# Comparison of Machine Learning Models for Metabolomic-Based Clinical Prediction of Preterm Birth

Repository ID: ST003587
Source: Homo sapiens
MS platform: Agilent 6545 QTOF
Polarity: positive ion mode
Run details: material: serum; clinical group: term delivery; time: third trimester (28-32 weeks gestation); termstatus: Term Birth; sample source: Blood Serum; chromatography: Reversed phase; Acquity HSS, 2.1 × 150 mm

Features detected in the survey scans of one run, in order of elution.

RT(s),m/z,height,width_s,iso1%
735,64.016,2.7e2,2,-
736,112.018,3.0e2,4,-
736,430.912,3.5e2,6,-
737,117.959,3.5e2,7,-
738,116.952,3.6e2,3,-
739,78.999,3.7e2,7,-
739,203.971,2.9e2,10,-
740,461.271,3.8e2,18,-
741,122.096,6.4e2,134,-
741,431.149,4.3e2,2,-
741,162.906,3.6e2,6,-
741,417.198,3.2e2,2,-
742,349.210,9.4e2,3,-
742,429.153,7.9e2,4,-
742,365.159,6.0e2,4,-
742,540.533,3.5e2,5,-
743,381.203,4.9e2,5,-
743,274.273,4.0e2,5,-
743,388.210,3.6e2,7,-
744,282.278,3.5e2,4,-
744,64.016,3.3e2,4,-
745,576.330,6.2e2,4,-
745,286.906,4.4e2,11,-
745,114.956,8.2e2,16,-
745,85.941,7.7e2,17,-
745,101.964,7.2e2,12,-
745,357.239,2.9e2,2,-
745,112.018,3.1e2,3,-
746,141.983,4.7e2,17,-
746,564.606,3.2e2,6,-
746,115.964,9.1e2,18,-
746,637.303,5.2e2,3,-
746,185.988,4.9e2,31,-
746,142.991,4.8e2,15,-
746,117.959,4.4e2,5,-
746,245.879,6.0e2,13,-
746,128.963,4.5e2,13,-
747,126.967,9.0e2,16,-
747,84.945,4.4e2,14,-
747,116.951,3.3e2,5,-
748,341.160,8.7e2,6,-
748,548.392,3.6e2,2,-
748,568.564,8.3e2,8,-
748,525.316,4.6e2,2,-
749,463.337,4.8e2,5,-
749,707.375,4.3e2,3,-
749,489.353,3.9e2,3,-
749,162.906,3.6e2,7,-
749,274.273,3.5e2,9,-
749,393.197,4.8e2,2,-
749,325.209,4.7e2,5,-
749,441.296,4.1e2,3,-
749,535.395,3.8e2,3,-
749,353.265,5.9e2,3,-
749,473.140,3.5e2,3,-
750,90.976,6.9e2,5,-
750,281.247,5.1e2,4,-
750,438.194,3.0e2,3,-
750,564.605,2.5e2,4,-
750,509.379,3.2e2,2,-
751,303.153,3.5e2,3,-
751,247.167,3.0e2,6,-
751,128.963,3.5e2,8,-
751,184.888,3.3e2,6,-
752,381.203,8.0e2,4,-
752,383.199,3.7e2,3,-
752,461.271,4.1e2,5,-
753,142.991,4.5e2,16,-
754,84.945,4.4e2,13,-
754,388.211,2.7e2,4,-
754,188.978,3.4e2,7,-
754,87.936,2.4e2,2,-
754,117.959,2.9e2,1,-
756,548.611,8.7e2,12,-
756,141.983,4.3e2,15,-
758,350.211,4.5e2,2,-
759,101.070,4.1e2,19,-
759,549.614,3.5e2,11,-
760,536.611,9.1e2,10,-
761,537.614,3.6e2,10,-
761,286.906,4.5e2,24,-
761,247.166,2.9e2,5,-
763,184.888,2.7e2,3,-
764,365.177,3.9e2,3,-
764,461.271,3.2e2,4,-
765,296.293,3.1e2,3,-
765,145.985,4.1e2,26,-
766,90.976,4.1e2,11,-
767,247.166,3.2e2,7,-
768,142.991,2.6e2,6,-
769,311.928,3.5e2,6,-
769,362.925,2.9e2,3,-
770,502.387,2.7e2,1,-
771,337.103,3.4e2,16,-
771,461.271,2.9e2,3,-
772,379.915,3.3e2,6,-
772,469.387,5.9e2,4,-
772,492.372,3.5e2,2,-
772,413.322,3.0e2,3,-
773,514.444,3.4e2,2,-
773,513.351,3.7e2,3,-
775,388.210,3.7e2,17,-
776,582.205,6.5e2,2,-
776,559.129,3.8e2,2,-
777,583.393,9.4e2,3,-
777,513.351,8.0e2,3,-
777,328.918,2.9e2,5,-
778,607.390,6.7e2,3,-
778,659.375,6.0e2,4,-
778,401.135,5.9e2,3,-
778,489.353,4.6e2,3,-
778,279.229,4.4e2,1,-
778,537.411,4.4e2,2,-
778,306.894,3.7e2,3,-
778,313.165,3.3e2,7,-
778,881.754,3.2e2,4,-
778,449.141,9.2e2,4,-
778,517.128,6.6e2,4,-
778,175.953,4.4e2,8,-
778,515.369,4.0e2,3,-
778,727.361,3.5e2,3,-
778,343.220,3.4e2,3,-
779,430.912,5.6e2,125,-
779,586.502,4.4e2,4,-
779,441.295,4.4e2,6,-
779,464.892,3.7e2,12,-
779,422.179,3.4e2,6,-
779,366.138,2.4e2,2,-
779,396.222,8.4e2,7,-
779,396.905,4.3e2,6,-
779,301.210,3.8e2,3,-
780,379.915,4.7e2,53,-
780,447.902,4.2e2,20,-
780,274.272,3.2e2,8,-
780,269.208,2.8e2,2,-
781,294.938,6.3e2,76,-
781,311.928,4.6e2,16,-
781,354.193,4.3e2,7,-
781,461.281,4.6e2,2,-
782,362.925,3.6e2,9,-
783,145.985,4.2e2,6,-
783,514.444,3.9e2,7,-
783,101.964,3.0e2,4,-
783,429.403,6.5e2,5,-
784,708.509,3.5e2,15,-
784,245.879,2.6e2,2,-
784,118.086,2.5e2,4,-
784,201.976,3.1e2,3,-
785,338.341,3.5e2,5,-
785,362.925,3.2e2,2,-
786,881.753,2.7e2,3,-
787,441.296,4.3e2,4,-
787,175.954,3.1e2,5,-
787,585.408,5.5e2,3,-
787,409.165,2.7e2,3,-
788,407.168,7.0e2,6,-
788,341.177,5.1e2,6,-
788,157.084,3.7e2,2,-
788,340.184,3.4e2,3,-
788,328.917,3.1e2,7,-
789,260.931,3.8e2,19,-
789,274.273,3.2e2,8,-
790,461.271,3.9e2,11,-
790,464.893,3.6e2,12,-
793,337.103,5.0e2,98,-
794,118.085,2.8e2,3,-
796,101.070,3.7e2,5,-
797,260.931,3.5e2,4,-
797,362.925,2.9e2,4,-
799,447.902,4.1e2,21,-
799,311.928,3.0e2,14,-
801,100.112,3.0e2,2,-
803,145.985,4.6e2,88,-
804,157.083,2.9e2,8,-
805,113.947,2.8e2,3,-
806,306.894,3.5e2,5,-
806,260.931,3.2e2,8,-
808,409.234,5.3e2,3,-
809,101.071,3.6e2,3,-
809,100.112,3.4e2,4,-
810,116.971,2.9e2,9,-
811,285.911,2.5e2,5,-
813,87.936,4.7e2,14,-
814,285.911,2.3e2,2,-
815,90.976,3.7e2,11,-
816,967.064,3.0e2,4,-
816,260.931,3.5e2,10,-
817,244.884,3.9e2,38,-
817,147.952,2.4e2,2,-
819,461.270,2.7e2,5,-
820,269.208,4.1e2,53,-
820,57.934,2.7e2,3,-
821,101.071,2.9e2,4,-
821,157.083,2.8e2,5,-
823,412.319,5.2e2,204,-
823,311.928,3.2e2,10,-
825,116.971,3.6e2,24,-
825,366.137,3.3e2,3,-
827,125.972,3.1e2,9,-
827,285.911,3.4e2,12,-
